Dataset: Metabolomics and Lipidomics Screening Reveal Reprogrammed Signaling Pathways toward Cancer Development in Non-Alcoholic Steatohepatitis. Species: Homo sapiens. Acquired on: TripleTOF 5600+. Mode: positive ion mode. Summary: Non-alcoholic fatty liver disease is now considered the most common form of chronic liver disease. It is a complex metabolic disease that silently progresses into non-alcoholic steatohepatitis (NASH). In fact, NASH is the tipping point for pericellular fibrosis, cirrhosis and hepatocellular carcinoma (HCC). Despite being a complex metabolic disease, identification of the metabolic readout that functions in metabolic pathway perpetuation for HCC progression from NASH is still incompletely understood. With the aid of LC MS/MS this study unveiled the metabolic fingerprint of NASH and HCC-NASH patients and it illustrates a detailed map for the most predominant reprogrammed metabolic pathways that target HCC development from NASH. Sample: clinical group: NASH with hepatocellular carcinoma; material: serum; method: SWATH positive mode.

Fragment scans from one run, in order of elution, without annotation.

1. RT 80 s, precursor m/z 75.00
INTENSE: 59.049 64.016
MODERATE: 51.022 53.002 53.039 55.055 56.050 60.047 61.039 68.048 69.039 70.066 71.068 72.082

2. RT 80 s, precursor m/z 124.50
INTENSE: 80.948 82.945
MODERATE: 64.016 70.066 84.045 84.081 90.977 104.108
FAINT: 55.055 56.050 58.065 59.050 60.081 62.983 65.040 67.053 68.982 72.083 77.041 81.032 82.037 83.045 109.014 116.073 118.088 120.058 121.032 121.092

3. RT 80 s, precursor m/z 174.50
INTENSE: 70.066 80.948 82.945 90.978 116.073
MODERATE: 59.061 60.057 71.068 84.081 85.029 95.060 96.922 110.072 127.038 129.104 130.097 137.071 138.053 138.906 145.049 151.049 156.078 157.085 158.095 170.095 171.101
FAINT: 83.060 124.088

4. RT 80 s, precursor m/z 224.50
INTENSE: 80.947 82.944 90.976 203.052 204.057
MODERATE: 96.922 98.919 104.992 158.964 164.921 191.040 201.076 202.066 205.058 218.087 219.027 219.084
FAINT: 134.018 135.003 138.905 143.031 148.935 159.050 164.031 177.059 205.156 210.121 221.023

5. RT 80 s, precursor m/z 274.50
INTENSE: 80.947 82.944 104.106 221.018
MODERATE: 86.096 90.976 96.921 104.992 135.002 138.906 140.902 149.023 158.964 165.014 191.041 196.865 198.861 203.053 206.894 208.890 216.923 218.919 219.082 222.023 225.034 226.951 236.992 258.110

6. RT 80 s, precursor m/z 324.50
INTENSE: 80.947 203.052 216.922 221.018 280.091
MODERATE: 82.944 90.976 96.921 104.106 134.017 138.906 140.902 158.964 164.919 191.039 196.864 198.862 198.974 204.056 206.893 208.890 218.919 219.082 222.022 226.950 256.819 281.095 301.141

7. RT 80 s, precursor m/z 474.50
INTENSE: 206.894 216.923 218.921 226.953 256.822 280.094
MODERATE: 80.947 82.945 90.976 96.921 158.964 191.041 196.866 198.862 203.053 208.892 222.871 232.898 254.826 258.819 264.853 266.851 382.767 392.794 400.827 402.823 467.103 468.104

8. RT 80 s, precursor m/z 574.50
INTENSE: 206.894 216.923 218.919 226.952 254.825 256.822
MODERATE: 80.946 158.964 191.041 196.865 198.862 203.053 208.891 232.897 258.819 264.854 266.851 382.768 384.765 390.800 392.796 394.794 400.828 402.827 440.726 450.754 458.788 460.783

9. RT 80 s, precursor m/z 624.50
INTENSE: 203.054 206.895 216.924 218.921 226.952 254.825 256.823 382.767
MODERATE: 191.042 196.866 198.863 208.892 232.898 258.820 264.854 266.851 372.739 380.772 384.767 390.801 392.797 430.698 432.694 440.727 442.727 508.715 510.714 518.740

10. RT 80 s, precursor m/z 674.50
INTENSE: 203.053 216.923 218.920 226.953
MODERATE: 191.041 206.894 208.891 232.898 254.824 256.823 258.819 264.853 266.851 380.771 382.770 390.799 392.796 400.828 402.826 410.858 498.685 500.682 518.741 526.772 528.774 558.640 566.672 654.716

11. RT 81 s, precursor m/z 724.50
INTENSE: 203.054 216.923 218.920 226.952
MODERATE: 191.042 206.894 232.898 256.822 266.850 382.767 390.800 392.795 400.826 402.828 450.752 460.787 508.714 576.700 578.695 586.733 588.732 644.686 654.709 702.642 704.647 712.682 714.678 722.707

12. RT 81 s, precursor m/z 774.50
INTENSE: 203.053 216.924 218.921 226.953 382.768 390.801 392.797 634.663 636.659 644.696 654.717 752.577 760.610 762.605 764.602 766.587 768.630 770.637 772.637
MODERATE: 232.898 256.823 400.830 508.715 518.742 576.700 646.683 754.574 758.589

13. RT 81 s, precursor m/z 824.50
INTENSE: 203.053 216.924 218.920 226.953 508.710 568.669 752.574 760.606 782.440 800.505 802.501 804.487 806.484 808.540 810.536 812.535 814.509 818.568 820.564 822.562
MODERATE: 382.768 390.800 566.673 634.658 684.589 702.642 772.632 816.520

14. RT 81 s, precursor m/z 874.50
INTENSE: 203.053 216.924 226.953 232.897 682.588 694.619 760.608 762.611 764.596 770.622 790.474 794.464 798.502 800.507 802.502 804.497 806.495 808.534 810.536 812.531 814.509 818.558 820.564 822.547 830.584 850.645 852.632 856.610

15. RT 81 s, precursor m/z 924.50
INTENSE: 216.923 226.952 782.441 788.478 790.477 792.474 794.465 796.459 798.496 800.504 802.501 804.491 806.497 808.534 810.537 812.530 814.518 818.569 838.613 902.549 904.548 906.596 908.591 910.579 912.560 918.612 920.561 922.576

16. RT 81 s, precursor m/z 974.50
INTENSE: 216.922 226.951 780.444 782.445 784.435 790.468 792.468 794.460 796.461 798.480 800.495 802.497 822.555 828.583 830.585 832.567 840.616 952.509 954.527 956.532 958.524 960.515 962.518 964.558 966.559 968.545 969.536 970.536

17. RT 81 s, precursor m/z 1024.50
INTENSE: 216.923 226.951 782.444 784.439 788.464 792.471 794.459 798.488 800.500 802.498 808.526 810.525 812.524 816.505 818.532 820.553 1002.464 1004.457 1006.454 1008.440 1009.489 1010.468 1012.476 1014.502 1016.484 1018.475 1020.467 1022.497

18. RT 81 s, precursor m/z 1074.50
INTENSE: 216.923 226.952 790.476 792.471 794.463 798.497 800.503 802.500 804.481 806.477 808.526 810.525 812.529 814.511 816.484 820.554 822.540 994.427 1054.401 1055.485 1058.429 1060.428 1062.428 1064.430 1066.425 1068.412 1070.440 1072.446

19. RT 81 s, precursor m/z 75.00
INTENSE: 56.047 59.048
MODERATE: 53.001 53.040 54.036 55.053 60.045 61.028 61.038 65.042 67.017 70.063 72.079
FAINT: 62.021

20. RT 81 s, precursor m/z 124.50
INTENSE: 80.948 82.946
MODERATE: 58.065 59.073 60.081 64.016 70.066 84.045 84.081 90.977 96.079 104.108 118.086
FAINT: 55.057 56.050 59.050 72.081 77.038 81.034 82.016 83.022 91.057 96.924 102.058 109.065 117.064 119.090 121.027

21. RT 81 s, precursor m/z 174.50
INTENSE: 70.066 80.948 82.945
MODERATE: 60.056 71.068 83.060 84.081 85.029 90.977 95.060 110.071 116.071 124.086 129.101 130.093 137.069 138.052 152.082 156.077 157.083 158.089 163.058 171.099
FAINT: 59.060 151.048 155.078 162.067 170.095

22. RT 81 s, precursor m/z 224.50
INTENSE: 80.947 82.944 90.976 203.052 204.056
MODERATE: 96.921 98.919 104.991 158.963 191.040 192.109 201.075 202.068 205.060 218.088 219.025 219.084
FAINT: 134.018 138.905 143.030 150.012 159.049 164.921 175.097 177.060 178.059 205.159 210.121

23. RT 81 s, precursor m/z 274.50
INTENSE: 80.947 104.106 203.052 221.018
MODERATE: 82.944 86.097 90.976 96.921 104.992 135.003 138.906 158.964 165.014 206.894 208.892 216.922 218.920 222.021 225.033 236.993
FAINT: 140.903 149.023 191.041 196.865 198.861 219.084 226.950 258.110

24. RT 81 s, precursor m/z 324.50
INTENSE: 80.947 203.053 216.923 221.019 280.093
MODERATE: 82.944 90.976 96.921 104.106 134.020 138.907 140.068 140.903 158.964 191.041 196.865 198.862 198.975 204.056 206.894 208.891 218.920 219.080 226.953 254.822 256.823 281.096 301.143

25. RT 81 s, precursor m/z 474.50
INTENSE: 206.893 216.922 218.919 226.951 256.820 280.091
MODERATE: 80.947 82.945 90.976 96.921 158.964 191.040 196.865 198.862 208.890 221.018 222.869 232.896 254.822 258.817 264.851 266.849 342.865 352.896 382.764 392.793 400.825 467.101

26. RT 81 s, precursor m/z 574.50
INTENSE: 206.895 216.923 218.921 226.952 256.822 392.799
MODERATE: 191.041 196.866 198.863 203.054 208.892 232.899 254.825 258.819 264.855 266.852 380.770 382.769 384.764 390.801 394.793 400.830 402.825 440.727 450.755 458.786 460.787 518.740

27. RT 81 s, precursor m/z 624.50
INTENSE: 203.053 206.895 216.924 218.921 226.953 254.826 256.823 382.769
MODERATE: 191.041 198.862 208.892 232.898 258.819 264.854 266.852 372.741 380.770 384.764 390.803 392.798 430.698 432.697 440.726 450.754 498.685 508.715 510.711 518.742

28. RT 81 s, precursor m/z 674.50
INTENSE: 203.054 216.923 218.921 226.953
MODERATE: 191.042 206.895 208.892 232.899 254.826 256.822 264.855 266.852 380.772 382.770 390.799 392.797 394.793 400.829 402.828 410.858 498.687 500.681 518.744 526.776 528.771 530.765 566.676 654.718

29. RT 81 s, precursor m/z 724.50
INTENSE: 203.051 216.922 218.919 226.950
MODERATE: 206.894 219.027 232.895 256.820 266.849 382.764 390.797 392.793 400.827 402.822 450.751 518.739 576.698 578.695 586.728 596.756 654.707 702.641 704.642 706.637 710.658 712.671 714.668 722.700

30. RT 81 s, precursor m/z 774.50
INTENSE: 203.053 216.923 218.920 226.952 392.796 644.687 752.576 754.563 758.600 760.606 762.602 764.594 768.608 770.633 772.632
MODERATE: 232.897 382.769 383.116 390.798 400.829 402.826 450.754 508.712 510.710 578.697 646.683 654.723 750.572
